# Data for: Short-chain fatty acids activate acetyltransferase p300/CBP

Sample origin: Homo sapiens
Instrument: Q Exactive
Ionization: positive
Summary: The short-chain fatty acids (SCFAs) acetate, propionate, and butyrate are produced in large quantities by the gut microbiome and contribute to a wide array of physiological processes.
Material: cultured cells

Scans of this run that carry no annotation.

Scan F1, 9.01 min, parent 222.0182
* [67.0426,4]
* [80.0504,3]
* [111.0144,100]
* [112.0176,5]
* [113.0101,4]
* [142.9858,3]
* [187.0331,9]
* [188.0410,10]

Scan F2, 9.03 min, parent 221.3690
* [67.0426,4]
* [111.0144,100]
* [112.0176,4]
* [113.0102,4]
* [142.9858,3]
* [187.0332,8]
* [188.0412,11]

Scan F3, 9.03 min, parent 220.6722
* [67.0426,3]
* [111.0144,100]
* [112.0177,6]
* [187.0331,9]
* [188.0413,10]

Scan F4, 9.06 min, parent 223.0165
* [111.0144,41]
* [112.0177,6]
* [113.0102,7]
* [187.0334,3]
* [188.0418,3]
* [221.0211,100]
* [223.0168,41]

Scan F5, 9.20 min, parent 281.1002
* [201.0470,3]
* [219.0578,14]
* [220.0612,7]
* [279.0942,100]
* [281.1005,13]

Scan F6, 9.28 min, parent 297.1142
* [57.0710,4]
* [211.0583,2]
* [270.1038,1]
* [271.0793,2]
* [271.1109,1]
* [297.1143,100]

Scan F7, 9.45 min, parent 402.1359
* [128.0507,1]
* [130.0658,1]
* [146.0606,4]
* [273.1029,1]
* [386.1303,1]
* [400.1447,8]
* [402.1362,100]

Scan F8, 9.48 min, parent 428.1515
* [144.0689,2]
* [234.1032,2]
* [256.0872,10]
* [271.0869,5]
* [272.0942,5]
* [274.0990,2]
* [284.0831,2]
* [284.1191,2]
* [285.0905,82]
* [286.0945,11]
* [300.1016,8]
* [385.1464,15]
* [386.1490,2]
* [400.1441,9]
* [428.1516,100]

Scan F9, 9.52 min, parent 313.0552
* [219.0576,2]
* [235.0087,1]
* [253.0189,5]
* [255.0160,1]
* [273.1031,34]
* [313.0552,100]

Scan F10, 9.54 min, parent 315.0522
* [255.0157,2]
* [273.1031,100]
* [274.1065,18]
* [313.0554,20]
* [315.0520,43]

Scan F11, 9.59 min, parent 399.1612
* [270.1036,4]
* [271.1073,1]
* [372.1516,1]
* [399.1616,100]

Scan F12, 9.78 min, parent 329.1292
* [98.9850,7]
* [219.0055,13]
* [273.1031,100]
* [274.1066,18]

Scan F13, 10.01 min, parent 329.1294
* [98.9851,5]
* [111.0144,2]
* [187.0333,42]
* [188.0367,3]
* [219.0054,10]
* [220.0137,6]
* [273.1031,100]
* [274.1066,16]
* [296.0318,3]
* [329.1289,7]

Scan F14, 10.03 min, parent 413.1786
* [59.0615,77]
* [92.0427,2]
* [119.0862,33]
* [144.0690,2]
* [255.0922,3]
* [269.0958,55]
* [270.1031,36]
* [271.1112,32]
* [287.1295,8]
* [355.1257,100]
* [356.1289,21]
* [384.1500,11]
* [385.1531,2]
* [397.1459,6]

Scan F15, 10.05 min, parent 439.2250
* [217.9976,3]
* [270.1034,6]
* [286.1222,79]
* [287.1268,16]
* [311.1300,100]
* [312.1335,19]
* [313.1372,17]
* [328.0036,6]
* [394.2041,2]

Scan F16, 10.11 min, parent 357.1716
* [219.0579,7]
* [220.0616,3]
* [270.1035,15]
* [271.1105,6]
* [272.1183,3]
* [273.1031,82]
* [274.1065,14]
* [277.0784,2]
* [287.1301,62]
* [288.1339,9]
* [289.0977,5]
* [295.0889,2]
* [339.1616,11]
* [340.1646,3]
* [355.1256,100]
* [357.1718,62]

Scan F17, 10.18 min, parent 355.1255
* [51.0707,1]
* [57.0709,1]
* [69.0709,2]
* [75.9894,2]
* [81.0709,3]
* [92.0438,2]
* [109.1020,3]
* [133.0917,2]
* [192.8420,2]
* [219.0574,3]
* [232.9225,2]
* [270.1036,11]
* [271.1118,2]
* [273.1031,41]
* [287.1301,32]
* [339.1619,8]
* [355.1258,100]

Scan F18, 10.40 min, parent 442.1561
* [400.1456,100]
* [401.1488,26]
* [402.1526,3]
* [442.1557,12]

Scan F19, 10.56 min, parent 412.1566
* [133.0657,2]
* [144.0693,2]
* [146.0607,2]
* [255.0924,15]
* [256.1003,10]
* [268.0877,3]
* [269.0956,100]
* [270.0993,17]
* [271.0546,7]
* [271.1119,8]
* [384.1505,65]
* [385.1537,19]
* [397.1458,3]
* [412.1565,22]

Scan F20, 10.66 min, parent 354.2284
* [57.0709,5]
* [85.0293,100]
* [86.0327,4]
* [95.0864,3]
* [175.1124,16]
* [203.1072,9]
* [221.1181,77]
* [222.1214,12]
* [277.1804,4]

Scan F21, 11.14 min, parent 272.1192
* [270.1034,1]
* [272.1190,100]

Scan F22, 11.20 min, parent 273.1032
* [255.0920,1]
* [273.1030,100]

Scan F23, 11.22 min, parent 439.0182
* [59.0615,5]
* [264.0600,3]
* [265.0669,3]
* [296.0319,18]
* [297.0401,10]
* [326.9968,5]
* [328.0036,6]
* [329.0120,89]
* [330.0146,13]
* [331.0080,6]
* [360.9845,3]
* [439.0186,100]

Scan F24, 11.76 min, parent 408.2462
* [130.1596,100]
* [131.1631,6]
* [279.0941,27]
* [280.0971,3]

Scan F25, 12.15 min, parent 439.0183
* [264.0592,9]
* [265.0676,21]
* [295.0246,3]
* [296.0318,27]
* [297.0401,82]
* [297.0573,14]
* [298.0433,9]
* [328.0041,96]
* [329.0117,100]
* [329.9994,3]
* [330.0161,13]
* [331.0078,5]
* [439.0183,35]
